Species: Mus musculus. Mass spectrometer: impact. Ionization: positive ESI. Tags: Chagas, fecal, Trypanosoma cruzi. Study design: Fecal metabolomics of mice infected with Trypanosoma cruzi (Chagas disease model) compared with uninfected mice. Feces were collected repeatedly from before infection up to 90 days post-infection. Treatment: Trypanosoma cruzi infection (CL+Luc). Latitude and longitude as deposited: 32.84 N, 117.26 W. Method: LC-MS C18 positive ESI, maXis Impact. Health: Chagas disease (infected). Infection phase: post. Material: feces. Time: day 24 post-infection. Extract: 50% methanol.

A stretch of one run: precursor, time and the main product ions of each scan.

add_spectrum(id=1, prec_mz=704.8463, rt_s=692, ms2={117.0961: 63, 175.1379: 46, 380.2497: 56, 389.2543: 71, 409.2704: 71, 438.2914: 86, 447.2959: 100, 467.3136: 75, 496.3345: 66, 505.3369: 85, 525.3547: 58, 563.3796: 78, 621.4213: 79, 679.4623: 92})

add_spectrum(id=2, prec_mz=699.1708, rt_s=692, ms2={117.0964: 78, 175.1372: 62, 233.1798: 37, 380.2498: 44, 389.2556: 65, 409.2710: 59, 438.2917: 60, 447.2962: 93, 467.3123: 58, 496.3351: 63, 505.3389: 100, 563.3799: 70, 621.4223: 75, 679.4615: 65})

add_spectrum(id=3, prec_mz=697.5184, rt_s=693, ms2={117.0964: 94, 175.1382: 90, 233.1795: 62, 380.2488: 58, 389.2557: 79, 409.2719: 77, 438.2926: 100, 447.2972: 93, 467.3120: 85, 505.3375: 77, 525.3571: 60, 563.3796: 79, 621.4218: 64, 679.4641: 66})

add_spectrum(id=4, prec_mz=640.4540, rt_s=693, ms2={115.0818: 72, 117.0954: 79, 409.2673: 74, 431.2782: 72, 438.2888: 100, 447.2977: 87, 467.3126: 93, 482.3235: 73, 496.3410: 78, 518.3475: 77, 525.3508: 87, 541.3508: 84, 547.3738: 72, 621.4061: 69})

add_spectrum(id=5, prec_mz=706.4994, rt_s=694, ms2={117.0965: 52, 380.2498: 65, 389.2538: 75, 409.2711: 81, 438.2922: 100, 438.7938: 49, 447.2961: 92, 467.3124: 97, 496.3335: 79, 505.3375: 84, 525.3541: 63, 563.3788: 75, 621.4210: 81, 679.4637: 87})

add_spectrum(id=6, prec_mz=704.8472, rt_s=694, ms2={117.0961: 74, 175.1380: 60, 380.2498: 54, 389.2543: 81, 409.2711: 81, 438.2912: 90, 447.2958: 100, 467.3127: 87, 496.3347: 73, 505.3369: 89, 525.3547: 58, 563.3784: 82, 621.4211: 93, 679.4626: 96})

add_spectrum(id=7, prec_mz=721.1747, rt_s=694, ms2={117.0958: 8, 380.2507: 6, 402.2644: 6, 409.2715: 6, 431.2857: 6, 433.2828: 5, 438.2923: 6, 447.2961: 6, 460.3052: 5, 467.3142: 7, 489.3276: 6, 665.4504: 5, 679.4612: 6, 721.1639: 100})

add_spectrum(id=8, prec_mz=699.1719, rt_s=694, ms2={117.0963: 96, 175.1377: 61, 233.1793: 44, 380.2498: 44, 389.2549: 80, 409.2702: 60, 438.2923: 61, 447.2961: 100, 467.3121: 61, 496.3318: 47, 505.3382: 89, 563.3792: 89, 621.4208: 73, 679.4640: 77})

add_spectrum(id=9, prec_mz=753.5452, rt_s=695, ms2={117.0963: 87, 157.1282: 48, 175.1384: 53, 438.2895: 56, 447.2953: 53, 467.3127: 51, 482.3148: 48, 505.3388: 56, 511.3409: 52, 540.3584: 50, 679.4644: 48, 706.1524: 61, 706.4905: 100, 737.5020: 55})

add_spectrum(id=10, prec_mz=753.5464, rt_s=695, ms2={99.0855: 68, 117.0964: 100, 175.1372: 64, 389.2538: 53, 424.2751: 73, 438.2916: 58, 453.2958: 62, 477.3037: 57, 482.3200: 69, 505.3378: 54, 511.3376: 56, 706.1550: 55, 706.4862: 76, 706.8237: 55})

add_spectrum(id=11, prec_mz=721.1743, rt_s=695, ms2={117.0958: 7, 175.1375: 5, 389.2527: 7, 402.2605: 5, 409.2706: 7, 431.2847: 8, 438.2932: 6, 447.2948: 6, 467.3128: 6, 489.3290: 7, 496.3307: 6, 505.3376: 5, 621.4232: 6, 721.1642: 100})

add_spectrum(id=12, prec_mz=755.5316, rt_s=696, ms2={117.0963: 7, 380.2500: 6, 409.2712: 7, 424.2753: 7, 438.2947: 6, 447.2971: 8, 453.2973: 9, 467.3141: 7, 482.3159: 9, 511.3422: 7, 540.3613: 6, 706.4910: 9, 737.5045: 6, 755.5220: 100})

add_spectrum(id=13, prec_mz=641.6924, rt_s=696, ms2={380.2502: 48, 447.2953: 47, 467.3120: 100, 496.3317: 65, 505.3253: 53, 525.3540: 66, 554.3776: 84, 563.3760: 57, 563.8647: 45, 581.3483: 44, 583.4009: 46, 592.8826: 47, 621.4127: 71, 639.3956: 48})

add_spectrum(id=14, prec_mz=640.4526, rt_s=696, ms2={117.0960: 89, 233.1771: 76, 380.2482: 83, 407.2278: 69, 409.2703: 67, 447.2919: 76, 467.3139: 100, 467.8130: 67, 496.8282: 86, 505.3317: 80, 525.3550: 88, 554.3697: 67, 563.3701: 78, 583.3997: 57})

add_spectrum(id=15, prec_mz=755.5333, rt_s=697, ms2={117.0964: 86, 395.2566: 64, 409.2714: 66, 424.2769: 98, 438.2915: 84, 447.2944: 62, 453.2977: 100, 467.3130: 73, 482.3183: 76, 496.3313: 68, 563.3812: 70, 706.4880: 77, 706.8212: 63, 737.5034: 70})

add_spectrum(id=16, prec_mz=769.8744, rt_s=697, ms2={117.0961: 100, 157.1278: 73, 175.1387: 90, 380.2490: 54, 438.2888: 65, 446.2909: 80, 447.2925: 70, 467.3149: 80, 504.3321: 62, 505.3329: 55, 706.1520: 66, 706.4871: 62, 737.5027: 75, 753.5010: 56})

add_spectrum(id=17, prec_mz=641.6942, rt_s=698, ms2={117.0973: 58, 409.7754: 59, 431.2811: 58, 438.2908: 98, 447.2897: 99, 467.3123: 100, 476.3000: 94, 496.3333: 70, 505.3366: 71, 525.3469: 69, 554.3766: 72, 563.3611: 92, 621.4105: 75, 639.4091: 77})

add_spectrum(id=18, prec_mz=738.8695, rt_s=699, ms2={117.0962: 95, 157.1266: 75, 175.1378: 84, 431.2853: 85, 438.2935: 93, 447.2941: 99, 460.3011: 99, 467.3130: 87, 489.3241: 70, 491.3181: 70, 505.3378: 80, 547.3675: 69, 563.3778: 68, 679.4657: 100})

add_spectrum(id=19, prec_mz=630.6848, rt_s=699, ms2={380.2497: 60, 389.2563: 77, 409.2712: 100, 409.7722: 76, 425.2658: 75, 438.2863: 83, 438.7845: 58, 460.2985: 62, 467.3071: 79, 496.3361: 76, 512.3312: 60, 525.3519: 78, 583.3939: 62, 621.4155: 61})

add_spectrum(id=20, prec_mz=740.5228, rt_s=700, ms2={117.0955: 89, 409.2695: 74, 431.2826: 91, 433.2798: 85, 438.2906: 76, 447.2964: 78, 460.3047: 82, 467.3126: 82, 489.3229: 98, 496.3321: 84, 505.3382: 84, 518.3434: 67, 723.4858: 70, 737.5011: 100})

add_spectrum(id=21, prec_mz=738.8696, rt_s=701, ms2={117.0959: 100, 175.1372: 67, 402.2611: 68, 409.2706: 80, 431.2820: 75, 438.2921: 78, 447.2950: 73, 460.3044: 83, 467.3119: 81, 496.3356: 70, 505.3376: 81, 518.3463: 67, 621.4234: 66, 679.4631: 72})

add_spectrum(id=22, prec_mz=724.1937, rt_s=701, ms2={175.1377: 42, 389.2552: 44, 438.2914: 42, 447.2959: 48, 467.3105: 49, 496.3334: 45, 505.3368: 48, 563.3787: 45, 679.4619: 41, 706.1534: 63, 706.4848: 66, 720.8275: 69, 721.1634: 100, 721.4983: 61})

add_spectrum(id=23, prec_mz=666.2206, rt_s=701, ms2={117.0957: 56, 175.1363: 29, 226.9537: 37, 438.2932: 29, 447.2931: 29, 468.3033: 30, 475.3057: 34, 504.3282: 37, 526.8422: 29, 554.3744: 33, 621.4183: 32, 663.4415: 33, 663.9426: 40, 666.2128: 100})

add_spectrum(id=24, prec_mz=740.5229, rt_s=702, ms2={117.0964: 79, 380.2487: 72, 389.2552: 60, 409.2691: 64, 431.2828: 86, 433.2788: 71, 438.2912: 74, 447.2947: 81, 460.3044: 82, 467.3117: 92, 489.3231: 88, 496.3318: 78, 679.4637: 75, 737.5017: 100})

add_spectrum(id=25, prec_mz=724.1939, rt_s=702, ms2={117.0964: 100, 380.2482: 71, 389.2538: 69, 409.2717: 87, 438.2905: 99, 447.2959: 96, 467.3140: 80, 505.3382: 81, 525.3558: 71, 563.3790: 70, 621.4182: 86, 679.4611: 98, 706.4900: 69, 721.1646: 84})

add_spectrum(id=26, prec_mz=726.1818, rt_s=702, ms2={117.0959: 62, 389.2530: 61, 409.2713: 90, 438.2902: 84, 447.2967: 70, 467.3107: 100, 496.3343: 81, 505.3375: 71, 525.3553: 64, 554.3741: 51, 563.3765: 57, 679.4603: 59, 706.1519: 54, 706.4880: 73})

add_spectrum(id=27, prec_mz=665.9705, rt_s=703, ms2={117.0959: 50, 175.1383: 65, 226.9563: 46, 380.2521: 41, 438.2905: 46, 446.2866: 40, 467.3128: 35, 468.3021: 35, 475.3098: 36, 496.3351: 37, 554.3789: 41, 555.3698: 34, 663.4344: 41, 665.9607: 100})

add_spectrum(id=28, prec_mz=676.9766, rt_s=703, ms2={117.0966: 88, 157.1271: 62, 175.1376: 64, 186.1291: 67, 233.1782: 100, 417.2679: 67, 460.3024: 82, 467.3075: 73, 496.8343: 68, 497.3223: 67, 505.3356: 94, 554.3725: 85, 563.3667: 66, 675.4525: 75})

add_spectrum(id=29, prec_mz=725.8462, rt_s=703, ms2={117.0965: 62, 380.2488: 64, 389.2546: 69, 409.2690: 97, 438.2905: 100, 447.2945: 81, 467.3116: 100, 467.8136: 58, 496.3321: 89, 505.3358: 73, 525.3524: 83, 563.3766: 62, 621.4206: 73, 679.4636: 92})

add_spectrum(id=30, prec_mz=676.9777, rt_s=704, ms2={117.0966: 63, 175.1357: 56, 380.2477: 49, 389.2452: 47, 409.2691: 44, 438.2922: 60, 496.3365: 54, 505.3360: 43, 525.8593: 45, 526.3481: 43, 533.3442: 42, 563.3697: 57, 656.4449: 49, 676.9684: 100})

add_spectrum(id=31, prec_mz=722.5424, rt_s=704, ms2={117.0960: 64, 389.2544: 69, 409.2707: 89, 438.2922: 100, 447.2955: 85, 467.3117: 96, 467.8148: 60, 496.3331: 77, 505.3373: 70, 525.3540: 73, 554.3729: 55, 563.3776: 71, 621.4194: 69, 679.4636: 72})

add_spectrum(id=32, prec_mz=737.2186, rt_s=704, ms2={117.0959: 82, 175.1369: 71, 402.2613: 85, 409.2694: 73, 431.2821: 96, 433.2804: 82, 438.2912: 100, 447.2961: 77, 460.3039: 75, 467.3111: 85, 489.3216: 75, 665.4460: 75, 679.4644: 74, 723.4843: 73})

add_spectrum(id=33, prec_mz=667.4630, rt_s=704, ms2={117.0953: 32, 133.0906: 35, 175.1386: 37, 417.2634: 35, 447.2929: 45, 467.3088: 46, 475.3070: 34, 482.3176: 34, 504.3321: 34, 511.3367: 35, 525.3538: 40, 554.3747: 44, 621.4180: 35, 665.9571: 100})

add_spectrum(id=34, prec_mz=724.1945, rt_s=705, ms2={117.0960: 59, 175.1369: 57, 380.2479: 53, 389.2535: 67, 409.2692: 79, 438.2912: 81, 447.2960: 100, 467.3110: 83, 496.3313: 74, 505.3361: 83, 525.3543: 54, 563.3782: 69, 621.4195: 74, 679.4600: 85})

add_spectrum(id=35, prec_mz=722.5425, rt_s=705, ms2={117.0957: 60, 175.1373: 60, 380.2484: 57, 389.2530: 60, 409.2689: 81, 438.2898: 100, 447.2946: 89, 467.3111: 87, 496.3325: 82, 505.3362: 78, 525.3524: 77, 563.3783: 62, 621.4204: 63, 679.4626: 74})

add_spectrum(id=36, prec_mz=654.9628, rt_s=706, ms2={117.0974: 88, 157.1269: 73, 366.2396: 91, 424.2756: 100, 439.2880: 77, 446.2865: 96, 475.3134: 74, 482.3168: 81, 533.3480: 83, 555.3710: 78, 569.3742: 89, 609.3851: 70, 651.4325: 83, 652.6897: 84})

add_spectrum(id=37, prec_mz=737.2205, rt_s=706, ms2={117.0970: 68, 175.1383: 66, 389.2537: 64, 402.2622: 84, 409.2691: 82, 431.2818: 90, 433.2817: 77, 438.2919: 100, 460.3028: 96, 467.3109: 81, 489.3225: 62, 496.3332: 74, 518.3448: 70, 679.4598: 69})

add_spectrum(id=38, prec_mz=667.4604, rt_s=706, ms2={117.0955: 49, 175.1379: 50, 226.9530: 42, 409.2728: 47, 417.2640: 42, 438.2903: 87, 460.3040: 48, 467.3141: 77, 505.3338: 52, 525.3559: 58, 554.3660: 52, 555.3698: 43, 583.3981: 44, 665.9603: 100})

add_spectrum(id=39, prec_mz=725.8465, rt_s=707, ms2={380.2487: 64, 389.2535: 67, 409.2704: 88, 438.2905: 99, 447.2959: 79, 467.3115: 100, 467.8128: 51, 496.3323: 80, 505.3352: 74, 525.3536: 61, 554.3740: 54, 563.3773: 62, 621.4199: 62, 679.4615: 75})

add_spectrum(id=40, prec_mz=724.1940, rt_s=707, ms2={117.0956: 62, 380.2505: 53, 389.2527: 61, 409.2690: 70, 438.2911: 81, 447.2954: 92, 467.3106: 100, 467.8134: 44, 496.3326: 77, 505.3346: 75, 525.3523: 61, 563.3773: 67, 621.4203: 64, 679.4600: 75})

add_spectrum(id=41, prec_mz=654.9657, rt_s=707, ms2={117.0974: 88, 133.0904: 68, 175.1370: 67, 389.2503: 66, 410.2647: 88, 424.2773: 77, 431.2791: 79, 461.2945: 84, 482.3153: 67, 489.3235: 100, 496.3286: 77, 511.3421: 83, 540.3621: 79, 562.3687: 62})

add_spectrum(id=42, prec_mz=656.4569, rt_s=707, ms2={117.0956: 75, 175.1380: 57, 424.2686: 63, 438.2933: 68, 439.2829: 55, 446.2907: 56, 453.2956: 63, 482.3190: 100, 489.3240: 59, 496.3379: 57, 554.3753: 73, 577.3819: 90, 591.3958: 62, 627.9247: 57})

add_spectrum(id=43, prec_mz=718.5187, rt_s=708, ms2={117.0958: 100, 175.1370: 88, 380.2496: 52, 389.2543: 82, 409.2694: 82, 438.2910: 90, 447.2950: 93, 467.3116: 79, 496.3320: 65, 505.3366: 91, 525.3564: 54, 563.3770: 87, 621.4197: 93, 679.4622: 94})

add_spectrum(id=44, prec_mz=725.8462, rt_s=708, ms2={117.0964: 58, 380.2487: 68, 389.2545: 69, 409.2697: 88, 438.2910: 97, 447.2948: 94, 467.3103: 100, 467.8127: 53, 496.3329: 91, 505.3362: 75, 525.3528: 69, 563.3779: 67, 621.4200: 70, 679.4623: 81})

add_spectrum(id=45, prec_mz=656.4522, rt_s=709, ms2={175.1386: 6, 380.2459: 7, 424.2702: 6, 438.2903: 6, 447.2842: 6, 453.2939: 5, 467.3170: 6, 482.3185: 6, 489.3281: 6, 496.3282: 8, 505.3288: 5, 540.3620: 6, 621.4178: 6, 656.4425: 100})

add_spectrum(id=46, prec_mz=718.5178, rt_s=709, ms2={117.0967: 95, 175.1377: 70, 380.2468: 55, 389.2531: 67, 409.2688: 68, 438.2899: 80, 447.2946: 100, 467.3111: 84, 496.3319: 86, 505.3367: 87, 525.3520: 57, 563.3781: 77, 621.4205: 72, 679.4630: 87})

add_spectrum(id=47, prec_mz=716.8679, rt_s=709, ms2={117.0956: 83, 175.1380: 75, 389.2537: 48, 409.2704: 62, 438.2889: 100, 447.2936: 54, 467.3102: 55, 505.3354: 67, 563.3815: 57, 621.4194: 48, 714.4783: 73, 714.7313: 92, 714.9769: 92, 715.2296: 88})

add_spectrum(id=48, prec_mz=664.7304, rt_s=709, ms2={117.0963: 57, 175.1377: 47, 226.9568: 70, 409.2701: 56, 438.2883: 53, 467.3081: 100, 489.3162: 47, 496.3278: 92, 525.3530: 51, 554.3711: 55, 563.3735: 67, 583.3954: 52, 621.4209: 49, 645.4374: 76})

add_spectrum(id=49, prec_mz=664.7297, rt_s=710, ms2={175.1376: 57, 380.2469: 56, 409.2663: 100, 438.2868: 91, 447.2987: 52, 467.3081: 86, 467.8120: 63, 496.3328: 68, 518.3453: 50, 525.3552: 67, 554.3701: 68, 583.3948: 51, 612.4156: 47, 645.1872: 64})

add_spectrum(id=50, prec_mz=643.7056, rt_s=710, ms2={424.2755: 100, 439.2812: 59, 446.2879: 67, 453.7964: 52, 482.3185: 84, 497.3213: 55, 518.3503: 61, 526.3603: 57, 540.3566: 70, 598.3995: 57, 637.4127: 52, 640.4123: 91, 641.4279: 89, 641.9405: 89})

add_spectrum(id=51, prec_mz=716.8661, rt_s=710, ms2={117.0959: 59, 175.1370: 44, 380.2477: 45, 409.2690: 67, 438.2896: 85, 447.2935: 56, 467.3087: 46, 496.3326: 58, 505.3372: 52, 563.3761: 47, 714.4777: 54, 714.7280: 100, 714.9791: 91, 715.2299: 55})

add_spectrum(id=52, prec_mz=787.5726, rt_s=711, ms2={117.0948: 68, 157.1259: 63, 175.1363: 100, 417.2628: 67, 446.2872: 85, 447.2913: 67, 467.3073: 56, 475.3112: 78, 496.3345: 77, 504.3301: 73, 533.3474: 66, 562.3691: 55, 725.8408: 70, 737.5065: 56})

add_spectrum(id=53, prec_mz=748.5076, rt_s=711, ms2={725.3826: 2, 725.4996: 88, 725.8333: 100, 726.1690: 66, 726.3754: 2, 726.5043: 33, 726.8364: 16, 727.1663: 4, 727.5045: 2, 744.8398: 7, 745.1814: 5, 745.5149: 3, 745.8347: 3, 746.1798: 2})

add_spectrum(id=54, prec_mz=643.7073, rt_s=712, ms2={431.2839: 79, 439.2877: 72, 467.3121: 70, 467.8157: 72, 468.3056: 65, 489.3224: 78, 504.3332: 69, 511.3371: 69, 512.3295: 75, 555.3708: 79, 576.3871: 86, 640.4178: 96, 640.9160: 100, 641.4228: 96})

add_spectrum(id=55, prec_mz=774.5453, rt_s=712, ms2={419.2649: 36, 424.2742: 44, 438.2896: 40, 453.2954: 40, 467.3115: 34, 467.8169: 33, 482.3170: 52, 496.3322: 36, 511.3413: 54, 569.3793: 36, 679.4584: 36, 725.4972: 94, 725.8319: 100, 726.1668: 67})

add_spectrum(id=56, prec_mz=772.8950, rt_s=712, ms2={117.0964: 35, 157.1274: 41, 175.1387: 44, 186.1275: 32, 233.1772: 39, 467.3063: 33, 477.3033: 33, 496.3342: 36, 540.3619: 34, 679.4631: 37, 725.4960: 98, 725.8323: 100, 726.1681: 64, 767.5141: 36})

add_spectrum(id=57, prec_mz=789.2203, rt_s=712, ms2={117.0959: 6, 175.1372: 5, 409.2676: 4, 417.2674: 5, 438.2895: 5, 446.2923: 4, 467.3118: 5, 475.3083: 6, 504.3260: 5, 562.3726: 4, 591.3918: 5, 725.4996: 5, 725.8346: 5, 789.2089: 100})

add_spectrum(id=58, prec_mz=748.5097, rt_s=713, ms2={725.4987: 91, 725.8339: 100, 726.1676: 66, 726.5009: 34, 726.8397: 14, 727.1762: 3, 744.8422: 15, 745.1763: 11, 745.5071: 6, 745.8464: 6, 746.1784: 3})

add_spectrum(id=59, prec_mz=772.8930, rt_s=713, ms2={87.0487: 34, 117.0959: 47, 380.2478: 39, 389.2512: 40, 438.2896: 37, 447.2950: 36, 453.2969: 42, 467.3089: 34, 482.3173: 41, 511.3358: 36, 725.4942: 62, 725.8351: 100, 726.1669: 45, 737.5057: 34})

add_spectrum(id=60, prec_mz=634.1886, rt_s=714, ms2={117.0954: 35, 158.9687: 54, 226.9572: 100, 417.2678: 42, 419.2662: 35, 424.2755: 40, 431.2744: 35, 438.2943: 53, 447.2932: 32, 467.3163: 41, 482.3192: 39, 518.3423: 33, 631.4070: 63, 632.4099: 40})
